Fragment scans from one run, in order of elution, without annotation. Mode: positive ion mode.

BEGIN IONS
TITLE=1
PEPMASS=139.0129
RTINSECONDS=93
97.0075 999
88.9926 177
78.9963 157
86.0048 128
79.0190 112
123.9766 90
110.0077 73
108.9914 72
99.0180 66
109.0090 61
102.9960 51
99.0048 51
90.9787 50
86.9931 46
98.0131 42
108.0096 41
70.0629 37
80.0116 37
106.9773 36
103.9912 34
105.9653 34
120.9910 33
107.9841 33
125.9692 33
104.0148 31
100.9994 31
115.0163 29
126.9745 23
END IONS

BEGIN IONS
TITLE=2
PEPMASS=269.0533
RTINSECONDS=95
201.0059 999
219.0197 847
127.0381 597
164.9852 425
182.9961 336
146.9472 196
98.9749 142
158.9919 129
218.9858 118
192.9611 115
108.9964 101
95.0083 94
204.9987 93
161.0095 92
85.0274 91
178.9896 90
128.0429 88
183.9994 88
178.0259 86
185.0264 85
144.9442 73
143.0175 72
230.0453 70
200.9618 65
173.0291 62
176.0357 57
176.9944 56
120.9623 56
END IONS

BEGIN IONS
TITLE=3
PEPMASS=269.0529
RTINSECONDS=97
201.0080 999
219.0170 815
127.0400 763
182.9987 626
98.9736 221
146.9460 198
143.0026 197
164.9843 172
153.0061 127
127.0074 100
97.0195 96
239.0582 89
109.0307 88
128.0396 84
177.0197 84
257.0306 84
171.0063 84
86.9907 83
165.9885 81
220.0190 77
116.9850 75
164.0230 71
221.0139 59
256.0175 57
112.9914 55
167.0092 54
133.9588 53
157.0050 53
END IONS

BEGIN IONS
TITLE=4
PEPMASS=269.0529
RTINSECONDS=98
201.0079 999
219.0160 721
127.0391 692
182.9965 665
164.9871 209
202.0098 173
97.0300 158
146.9471 151
173.0287 95
135.0017 85
237.0290 83
115.9485 79
261.0334 66
128.9840 63
112.9899 63
157.0080 59
156.9811 56
239.0463 56
105.0336 55
119.0040 54
106.0554 52
132.0941 52
177.0066 52
249.3146 52
165.9866 52
81.0392 51
142.9875 50
70.0360 49
END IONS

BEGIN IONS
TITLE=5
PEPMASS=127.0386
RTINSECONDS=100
127.0378 999
95.9984 127
125.0124 82
109.0302 73
87.9095 47
END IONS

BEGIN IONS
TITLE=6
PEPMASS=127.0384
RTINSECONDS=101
127.0402 999
86.9811 107
109.0273 102
96.0004 96
72.9367 89
95.0087 80
104.0154 67
END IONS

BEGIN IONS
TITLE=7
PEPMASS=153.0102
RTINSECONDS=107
97.0077 999
78.9958 529
140.9794 311
141.0145 294
141.9877 267
108.9894 236
123.0058 177
109.0127 175
104.9936 158
120.9900 152
79.0216 149
110.0192 146
139.0018 142
115.0188 127
118.0147 94
104.9594 86
122.9634 81
124.9854 67
90.9488 65
132.0105 62
90.9718 60
143.9703 55
99.0108 52
143.0302 52
106.9708 52
88.9639 50
101.0134 49
94.9743 48
END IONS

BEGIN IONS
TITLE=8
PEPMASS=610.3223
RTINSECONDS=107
610.3253 999
592.3147 137
169.1015 125
215.1073 122
197.0960 92
187.1124 84
143.0859 64
300.1812 56
159.1181 55
275.1282 52
243.1021 50
574.3037 49
593.3203 43
171.0802 42
145.1002 42
264.1605 32
225.0916 29
282.1716 28
594.3252 28
233.1181 26
170.1048 25
199.0750 23
229.1253 23
268.1552 23
145.0654 19
247.1356 19
155.0851 19
292.1551 18
END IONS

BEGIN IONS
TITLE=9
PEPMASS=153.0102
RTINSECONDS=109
97.0083 999
78.9961 355
110.0192 320
104.9942 267
123.0093 260
108.9882 259
141.0151 235
141.9864 213
140.9811 195
90.9786 185
120.9935 169
139.0004 151
142.9946 127
79.0199 109
88.9884 107
72.9377 95
118.0113 91
119.0205 89
120.9391 85
105.0485 75
115.0205 73
150.9562 73
109.0136 60
134.9187 57
116.0488 54
125.0971 54
126.9960 53
96.0274 52
END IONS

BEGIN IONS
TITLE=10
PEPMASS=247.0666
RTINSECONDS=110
159.0059 999
187.0016 662
186.9274 551
134.9786 470
143.0119 459
143.9814 339
168.9925 329
152.9875 308
171.9034 293
170.1173 288
152.1069 256
154.0275 253
145.0261 198
153.8947 196
128.0621 175
124.9936 166
90.9032 161
166.9970 150
185.0972 150
117.0701 149
140.9959 145
159.0808 143
141.0156 118
105.0700 118
109.0267 117
157.0106 112
141.0739 112
186.0392 105
END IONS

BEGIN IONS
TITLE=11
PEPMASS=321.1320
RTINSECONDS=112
321.1306 999
79.0212 178
162.9719 126
222.9709 120
137.0597 119
132.9577 116
168.9611 101
171.0775 92
200.9932 91
84.9570 79
146.9757 73
134.9813 70
216.9773 69
182.9815 67
209.9884 67
234.9905 65
151.9615 61
253.0153 61
226.9996 60
180.9860 60
251.0026 60
198.9945 59
176.9854 57
204.9779 57
263.0034 57
86.9628 56
136.9540 55
152.9658 53
END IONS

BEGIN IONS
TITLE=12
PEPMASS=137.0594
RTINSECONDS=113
95.0087 999
95.9973 749
104.0126 482
86.9930 478
116.0058 427
77.9875 243
86.0018 209
125.0119 178
137.0623 166
97.0089 146
102.9540 115
103.9782 108
78.9876 99
96.0184 91
84.9707 78
88.0000 75
98.0394 65
77.0402 60
77.8993 56
76.9975 51
117.9984 48
105.0434 46
109.9852 45
105.9154 37
100.1136 34
119.9573 32
88.9916 27
END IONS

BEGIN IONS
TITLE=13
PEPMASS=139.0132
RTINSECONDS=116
97.0084 999
78.9958 455
104.9579 231
122.9688 105
88.9940 99
95.9953 93
126.9964 92
108.9870 69
92.9915 64
75.9770 59
123.9758 56
79.0202 47
110.0139 45
125.0075 44
112.0011 42
118.0138 41
102.9800 40
90.9790 39
109.0079 38
115.0195 37
98.0007 36
124.9694 35
120.9535 33
122.9446 31
136.9314 25
END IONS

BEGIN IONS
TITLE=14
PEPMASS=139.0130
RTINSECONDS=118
97.0071 999
78.9955 283
104.9577 121
95.0091 113
88.9897 96
122.9703 91
123.9760 87
115.0199 78
90.9790 73
100.0034 60
126.9767 57
115.0062 57
109.0116 48
108.9893 47
87.9998 41
87.9281 41
120.9891 39
105.0125 36
102.9754 33
111.0028 33
120.9550 33
95.0278 32
106.9919 32
121.0499 30
88.1001 29
122.9445 29
79.0205 28
120.0254 28
END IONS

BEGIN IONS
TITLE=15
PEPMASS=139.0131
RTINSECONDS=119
97.0084 999
78.9963 632
122.9696 247
118.0159 198
88.9907 167
96.0085 133
79.0209 126
109.0092 114
104.9600 112
120.9885 92
87.9916 71
70.9856 64
100.9986 56
104.9942 56
91.1256 54
87.9780 48
125.9539 48
127.0053 48
125.0015 47
110.0086 42
105.9636 42
99.0136 26
END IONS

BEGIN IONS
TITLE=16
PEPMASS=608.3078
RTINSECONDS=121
280.1528 999
554.2774 600
572.2877 521
590.3062 354
262.1432 345
197.0965 313
278.1389 247
169.1022 228
145.1020 223
215.1024 216
555.2809 199
274.1447 194
200.1096 177
143.0846 169
522.2504 164
225.0920 151
171.1123 151
241.0907 130
147.0795 129
171.0741 126
196.1129 120
133.1018 120
111.0547 119
390.1914 118
558.2719 118
187.1100 118
281.1663 115
573.2904 110
END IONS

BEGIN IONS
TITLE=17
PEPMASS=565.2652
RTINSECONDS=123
529.2421 999
511.2328 589
451.2145 324
197.0947 227
159.0826 222
493.2208 217
225.0926 210
530.2516 196
415.1924 182
479.2069 163
512.2422 143
425.1897 120
475.2115 113
433.1981 105
215.1066 96
239.1074 95
155.0811 94
119.0874 91
452.2205 91
183.0804 91
257.1151 90
185.0966 85
135.0800 85
177.0890 84
547.2546 79
369.1806 78
209.0930 78
223.0842 75
END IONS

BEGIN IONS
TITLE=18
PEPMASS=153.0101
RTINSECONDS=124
97.0075 999
78.9959 558
140.9793 366
101.0134 289
123.0079 286
141.0164 263
118.0157 166
142.9946 161
141.9868 158
139.0013 151
88.9934 135
122.9727 129
110.0170 118
104.9916 109
104.9566 97
79.0215 93
90.9782 88
108.9883 80
109.0145 49
97.0921 48
125.0037 42
91.9821 41
134.9203 40
138.9598 39
106.9942 38
130.0192 37
71.9777 36
102.9377 35
END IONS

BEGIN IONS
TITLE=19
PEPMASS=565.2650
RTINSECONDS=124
529.2473 999
511.2350 498
530.2484 298
197.0956 247
451.2149 237
512.2415 175
185.0963 164
415.1917 136
493.2247 127
479.2061 124
159.0795 116
433.2012 108
387.1870 106
397.1794 98
225.0907 97
143.0830 93
131.0844 93
497.2191 92
515.2327 86
547.2532 84
425.1984 83
369.1783 82
213.0893 75
183.0835 74
189.0930 73
169.1030 71
171.0790 71
475.2162 70
END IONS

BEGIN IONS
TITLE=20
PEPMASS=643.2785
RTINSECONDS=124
529.2469 999
511.2363 381
530.2520 304
547.2601 217
451.2141 162
512.2432 157
197.0940 112
225.0917 98
479.2081 87
493.2227 84
515.2324 79
433.2026 69
415.1881 68
185.0959 67
533.2370 60
387.1932 60
452.2100 59
177.0896 59
425.1982 55
369.1857 54
159.0800 52
531.2544 49
548.2498 47
480.2151 46
257.1157 43
171.0804 42
475.2217 42
117.0702 41
END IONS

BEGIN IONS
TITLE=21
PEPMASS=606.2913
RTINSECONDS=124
278.1387 999
170.9578 659
152.9481 443
570.2725 389
545.4873 358
552.2606 329
169.1039 315
215.1056 294
159.1230 214
197.0980 202
296.1523 168
260.1302 161
589.2864 158
171.9619 158
243.0996 148
171.0812 144
553.2621 141
572.2877 134
154.0775 133
188.1119 130
520.2358 124
247.9357 117
173.0955 113
187.1136 113
147.0876 110
229.1213 109
575.4857 101
242.1154 99
END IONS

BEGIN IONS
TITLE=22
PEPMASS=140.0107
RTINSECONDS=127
97.0078 999
99.0020 895
117.0200 187
106.0045 155
88.9936 132
123.9852 126
124.9636 122
108.9976 119
115.0232 108
120.9902 98
106.9921 96
124.9993 95
127.9559 92
129.9659 85
88.9793 72
125.9731 69
76.9632 68
123.0080 63
120.9500 62
78.9869 59
80.9815 42
END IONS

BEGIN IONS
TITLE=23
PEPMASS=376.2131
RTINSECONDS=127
376.2129 999
358.2034 755
344.1841 271
186.1295 187
340.1963 181
172.1163 139
326.1790 136
258.1487 123
345.1989 120
197.0955 118
236.1452 112
359.2087 109
181.0495 107
252.1718 105
91.0551 102
312.1930 100
327.1869 92
159.0833 92
264.1613 86
198.1241 85
314.1781 81
204.1325 80
282.1513 75
232.1286 75
185.1098 73
252.1406 72
195.1053 70
208.1089 68
END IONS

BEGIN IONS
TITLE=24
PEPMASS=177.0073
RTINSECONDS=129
95.0088 999
104.0145 331
96.0071 245
116.0059 185
86.0030 157
117.0041 120
86.9983 98
97.0046 96
105.0137 95
117.9995 91
125.0111 87
146.0078 64
147.0081 61
76.9990 47
108.9940 44
91.0537 33
87.9966 29
77.9957 28
107.9992 28
106.9995 24
78.9900 20
END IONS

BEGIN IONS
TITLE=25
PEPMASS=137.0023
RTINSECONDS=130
95.0096 999
95.9990 781
86.9917 543
104.0130 525
77.9871 409
116.0062 328
86.0023 212
120.9630 81
76.9979 78
88.0123 68
118.9888 59
104.9880 49
79.0220 44
105.0054 43
100.9765 42
94.9008 39
96.9996 35
109.0044 35
109.9866 31
125.0120 29
134.0192 29
87.9978 28
79.0834 28
90.9453 27
102.9689 24
102.9527 24
107.9882 24
END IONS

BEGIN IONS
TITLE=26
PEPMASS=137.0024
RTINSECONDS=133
95.0083 999
86.9923 822
95.9982 774
104.0146 314
86.0025 289
116.0051 144
77.9862 95
125.0110 79
118.9494 78
74.0121 72
98.9198 45
96.9914 41
105.0102 41
86.9479 40
100.0055 39
80.0163 31
76.9958 30
78.9921 27
120.9573 25
87.9654 25
91.9670 24
116.0436 24
108.9976 22
87.0242 21
118.0025 21
END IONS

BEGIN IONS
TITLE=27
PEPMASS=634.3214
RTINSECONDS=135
294.1704 999
171.1176 709
277.1447 690
143.0852 628
199.1118 598
181.0996 547
528.4971 532
227.1006 522
276.1583 462
259.1315 402
245.1190 285
233.1164 275
117.0691 261
278.1365 257
570.3026 242
588.3235 240
155.0869 233
171.0830 231
304.1516 230
203.1109 227
125.0104 220
295.1647 200
260.1350 199
169.1019 188
322.1672 188
215.1048 184
616.3002 182
229.1192 178
END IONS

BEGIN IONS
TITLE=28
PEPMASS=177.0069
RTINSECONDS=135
95.0091 999
104.0141 525
86.0037 366
96.0047 361
116.0057 194
105.0121 180
117.0040 151
86.9962 116
118.0009 84
125.0117 78
147.0047 72
126.0089 66
97.0027 61
146.0076 57
87.9960 52
108.9952 48
76.9984 46
107.9934 40
78.9909 40
107.0024 40
97.9982 29
148.0028 28
102.9544 28
156.9759 27
70.9799 23
91.0521 23
77.9951 23
118.9924 22
END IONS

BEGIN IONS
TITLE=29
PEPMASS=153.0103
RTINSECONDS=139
97.0074 999
78.9959 397
123.0106 244
104.9939 193
141.0181 192
140.9807 183
110.0198 165
101.0158 139
90.9813 126
141.9886 122
122.9705 99
91.9913 84
79.0187 74
139.0028 65
109.0113 58
88.9924 53
124.9830 48
115.0178 46
74.9307 44
104.9585 42
132.9338 36
150.9675 35
124.0136 34
108.9924 34
71.9325 33
70.9400 32
102.9424 30
111.0181 29
END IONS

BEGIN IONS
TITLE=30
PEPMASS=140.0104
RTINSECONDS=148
97.0087 999
99.0021 565
124.9643 357
78.9956 266
134.9661 211
125.0011 196
80.9938 184
125.9713 162
90.9890 120
109.9752 116
78.9813 104
101.9847 102
119.0154 102
112.9849 102
115.0173 85
112.8772 83
106.9642 74
126.9761 46
END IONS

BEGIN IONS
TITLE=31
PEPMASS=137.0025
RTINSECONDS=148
95.0092 999
86.9932 784
95.9984 698
104.0128 435
77.9866 378
86.0025 265
125.0106 128
116.0063 126
97.0031 88
87.9981 67
107.0052 58
87.9286 54
86.9704 46
102.9532 45
76.9618 35
109.9819 34
116.9925 34
100.0988 32
86.0413 30
98.0049 28
94.8990 26
108.0190 26
87.1157 26
69.9787 25
86.8862 21
100.9355 21
100.9858 21
90.9247 21
END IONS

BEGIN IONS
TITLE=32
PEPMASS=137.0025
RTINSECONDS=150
95.0095 999
95.9988 931
86.9920 639
104.0148 361
86.0030 142
77.9867 137
116.0067 116
97.0030 98
125.0106 81
108.0101 55
118.9906 55
117.9959 41
113.1126 29
73.9816 29
76.9975 27
87.9962 27
85.9619 25
100.0061 25
98.9985 24
90.0791 21
95.0461 21
107.1375 21
77.9726 21
80.0492 21
107.0003 20
END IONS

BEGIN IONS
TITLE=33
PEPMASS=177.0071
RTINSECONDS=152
95.0091 999
104.0145 555
86.0028 335
96.0058 326
116.0057 207
117.0029 172
97.0041 126
147.0058 125
118.0002 123
87.9974 117
86.9954 115
105.0137 109
108.9953 85
125.0119 78
126.0090 65
146.0081 45
76.9994 43
107.0053 40
107.9975 39
106.0094 38
91.0536 32
138.0017 27
79.0225 27
88.9934 25
102.9501 20
END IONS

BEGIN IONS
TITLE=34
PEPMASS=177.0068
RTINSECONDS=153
95.0087 999
104.0136 485
96.0065 340
116.0053 265
86.0035 238
117.0043 237
105.0123 158
86.9993 156
125.0114 120
97.0025 118
108.9947 115
126.0100 107
117.9986 99
147.0059 71
77.9894 53
87.9979 52
146.0079 49
88.9940 46
91.0553 37
107.0046 25
110.9862 24
138.0023 22
106.0051 20
END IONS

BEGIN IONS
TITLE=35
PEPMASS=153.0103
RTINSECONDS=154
97.0076 999
78.9959 413
140.9793 244
123.0083 242
118.0165 211
104.9944 158
101.0146 139
110.0173 135
88.9905 125
141.0156 122
79.0199 114
141.9886 100
72.9385 91
90.9815 91
122.9684 86
132.0151 67
138.9978 65
109.0127 60
143.9650 56
150.9630 56
143.9305 49
115.0181 47
74.9303 44
116.9759 43
115.9773 41
92.0017 39
100.0053 34
106.9734 34
END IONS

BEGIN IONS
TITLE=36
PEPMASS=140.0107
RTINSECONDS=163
97.0065 999
99.0021 504
78.9976 348
110.0086 343
124.9633 295
106.9597 181
135.9529 156
92.9310 153
117.0128 140
84.0456 112
119.0140 110
91.9537 108
101.9886 107
129.0045 101
80.9938 98
110.9936 87
105.9566 82
125.0005 80
118.9945 71
125.9557 69
92.9841 62
111.8447 62
108.9947 56
101.0394 55
109.9743 38
END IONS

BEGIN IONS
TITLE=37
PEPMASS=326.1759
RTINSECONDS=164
326.1759 999
294.1499 188
188.9221 85
308.1692 83
311.1548 81
186.9263 66
173.9002 53
250.1199 52
254.1536 48
252.1694 48
247.1323 42
171.9033 42
186.9981 41
170.9174 39
153.8946 38
293.1397 38
172.9060 36
262.1622 36
281.1716 36
295.1606 35
268.0957 33
221.1239 31
210.1246 30
267.1661 29
155.8916 28
144.0484 27
168.9163 27
222.1289 27
END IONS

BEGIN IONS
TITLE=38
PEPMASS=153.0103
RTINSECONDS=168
97.0078 999
78.9970 466
140.9787 273
141.0173 247
123.0073 179
118.0173 161
101.0147 156
139.0011 150
74.9297 133
79.0195 109
106.9743 97
138.9739 69
95.0106 68
141.9861 67
124.9887 61
108.9901 58
109.0155 52
70.9421 52
104.9933 46
134.9767 42
144.9532 40
88.9941 38
122.9734 38
106.9269 37
90.9445 36
90.9795 34
142.9982 33
143.0193 29
END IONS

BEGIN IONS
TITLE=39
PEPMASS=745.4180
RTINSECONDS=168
631.3882 999
79.0214 673
469.3327 431
632.3831 407
189.1650 330
451.3261 270
175.1495 247
119.0837 223
187.1485 222
423.3300 216
189.1240 192
121.1023 190
105.0681 185
199.1499 175
217.1592 165
149.1369 153
163.1515 142
247.1720 138
203.1814 136
405.3324 135
201.1664 134
235.1712 131
221.1500 126
393.3244 117
216.1815 113
215.1813 112
147.1160 112
505.3629 107
END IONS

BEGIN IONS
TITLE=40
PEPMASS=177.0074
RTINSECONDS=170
95.0090 999
104.0144 579
116.0056 430
96.0070 349
86.0034 319
105.0131 201
86.9960 191
126.0100 146
117.0040 141
125.0121 123
118.0005 122
97.0015 97
108.9948 78
97.9957 53
107.9977 51
147.0045 49
146.0071 49
77.9882 45
76.9993 41
87.9983 39
107.0011 39
102.9524 33
88.9959 32
119.9924 28
174.9897 26
119.0536 25
94.9812 22
138.9939 21
END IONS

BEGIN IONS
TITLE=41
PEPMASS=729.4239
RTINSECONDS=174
79.0206 999
453.3358 234
407.3329 220
201.1644 168
205.1600 163
189.1633 155
187.1497 121
203.1794 115
435.3260 106
443.3540 99
213.1652 88
454.3416 77
177.1636 77
119.0849 73
215.1805 71
175.1479 62
191.1781 60
107.0851 57
133.1005 56
436.3308 55
145.1002 53
173.1332 52
471.3505 50
121.1003 49
425.3525 47
149.1342 45
159.1167 43
408.3420 43
END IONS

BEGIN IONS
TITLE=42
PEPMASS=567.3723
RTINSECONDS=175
79.0209 999
453.3453 591
201.1634 534
177.1708 437
175.1470 405
157.1015 359
147.1168 339
159.1147 338
161.1345 313
187.1481 293
109.1034 283
189.1660 278
203.1420 250
203.1756 239
407.3366 223
119.0853 219
121.1011 203
215.1804 201
205.1575 178
227.1904 177
123.1170 171
95.0820 152
134.1047 149
170.9523 139
443.3655 138
344.1114 137
93.0690 136
443.3157 136
END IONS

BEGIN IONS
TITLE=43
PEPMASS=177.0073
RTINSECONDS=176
95.0090 999
104.0144 676
86.0031 413
116.0059 387
96.0015 352
117.0036 163
86.9959 132
97.0039 126
108.9949 117
117.9985 114
105.0119 104
106.0121 90
125.0120 83
87.9958 81
76.9975 63
126.0084 59
91.0514 55
107.9997 52
147.0044 44
97.9962 42
107.0019 39
138.0011 37
78.9922 30
77.9896 28
90.9831 24
146.0077 24
118.9958 24
END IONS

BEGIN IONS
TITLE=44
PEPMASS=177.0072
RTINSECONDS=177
95.0088 999
96.0043 411
104.0142 386
86.0033 264
116.0048 255
147.0060 156
117.0026 143
125.0098 122
105.0131 120
86.9936 110
97.0044 105
146.0078 98
126.0083 84
117.9982 76
76.9973 47
77.9873 42
107.9969 35
87.9935 33
138.9965 29
91.0551 27
107.0009 27
102.9542 26
108.9951 26
106.0089 24
END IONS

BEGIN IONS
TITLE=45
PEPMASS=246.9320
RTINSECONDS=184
186.9285 999
159.0073 565
171.9044 487
168.9187 400
153.8931 345
187.0007 288
189.9153 288
143.0126 284
90.9037 197
168.9928 170
143.9842 163
108.9149 132
124.9996 110
140.9961 93
204.9379 77
126.9235 59
188.9124 52
217.0114 50
118.9108 46
177.0181 37
140.9295 31
171.9731 31
105.9131 29
139.0313 28
171.9560 27
173.9016 26
153.9350 25
172.9045 25
END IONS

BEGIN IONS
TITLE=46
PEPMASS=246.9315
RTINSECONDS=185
186.9276 999
171.9045 745
159.0074 611
153.8932 443
143.0121 415
187.0027 324
168.9169 269
90.9029 264
143.9826 239
189.9157 219
125.0005 186
168.9926 124
140.9949 112
204.9393 96
108.9129 91
217.0141 86
126.9261 61
118.9123 53
105.0327 53
170.9226 35
161.0210 33
168.8768 33
187.9273 27
171.9747 26
161.9955 26
106.8682 25
203.9420 25
199.0509 25
END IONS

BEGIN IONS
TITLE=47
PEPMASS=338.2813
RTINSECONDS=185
338.2836 999
226.1552 366
116.0710 197
142.0877 164
125.1077 130
154.1350 124
197.9737 122
101.9500 117
137.9720 100
119.9583 87
166.1337 74
227.1608 57
217.9823 56
105.0719 50
199.9730 49
240.9070 41
202.9715 41
117.0727 40
119.0845 38
159.1187 37
215.9883 36
155.9816 36
106.0783 36
228.1961 35
213.0085 35
244.0857 34
107.0883 34
75.9443 33
END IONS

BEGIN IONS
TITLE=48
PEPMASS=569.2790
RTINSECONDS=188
305.2121 999
269.1913 962
185.1322 563
173.1331 489
287.2020 486
135.0798 284
105.0338 281
109.1007 266
251.1782 227
323.2243 227
315.1957 207
171.1162 201
297.1844 183
275.2051 180
145.1006 175
163.1142 161
306.2162 153
161.1309 151
333.2061 147
147.1165 145
270.1942 144
175.1125 137
241.1931 128
187.1477 123
149.0962 118
159.1163 114
133.1006 107
157.1014 103
END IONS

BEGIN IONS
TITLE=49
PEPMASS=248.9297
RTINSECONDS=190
173.9012 999
188.9257 751
170.9142 502
155.8910 351
186.9306 224
90.9046 184
92.9020 170
191.9135 143
128.9215 142
153.8931 140
159.0064 127
168.9183 122
161.0053 121
171.9051 120
206.9345 119
107.0802 99
127.0020 98
204.9327 89
92.9476 84
119.0632 79
108.9174 73
174.9032 72
128.8815 69
81.0674 67
199.0392 54
145.9257 53
190.1405 53
172.8952 52
END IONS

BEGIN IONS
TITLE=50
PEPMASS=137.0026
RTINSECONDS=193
95.0090 999
95.9982 919
86.9926 624
104.0124 461
116.0038 231
77.9869 228
86.0033 150
97.0043 101
118.9906 86
78.9951 68
99.0104 66
87.9943 64
108.0102 63
107.0004 47
102.9516 43
77.9554 42
86.0444 42
118.9501 37
100.0019 33
134.0188 32
88.9379 31
105.0052 30
125.0118 28
81.9795 25
109.0077 24
79.9809 22
78.0114 21
END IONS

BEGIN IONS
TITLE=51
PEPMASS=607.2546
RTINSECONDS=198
495.0685 999
555.0885 521
573.1035 475
425.3781 290
513.0730 250
149.1329 248
232.9975 238
95.0851 233
379.0547 229
457.0862 228
137.1314 212
251.0063 203
496.0728 177
135.1163 175
177.1649 169
205.1970 162
79.0211 159
121.1009 158
189.0067 138
229.1952 133
203.0247 131
177.0080 129
109.0987 128
175.1484 126
439.0750 119
107.0863 116
189.1643 115
407.3702 115
END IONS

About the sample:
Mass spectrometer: Maxis II HD Bruker q-TOF
Sample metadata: run type: standard
Data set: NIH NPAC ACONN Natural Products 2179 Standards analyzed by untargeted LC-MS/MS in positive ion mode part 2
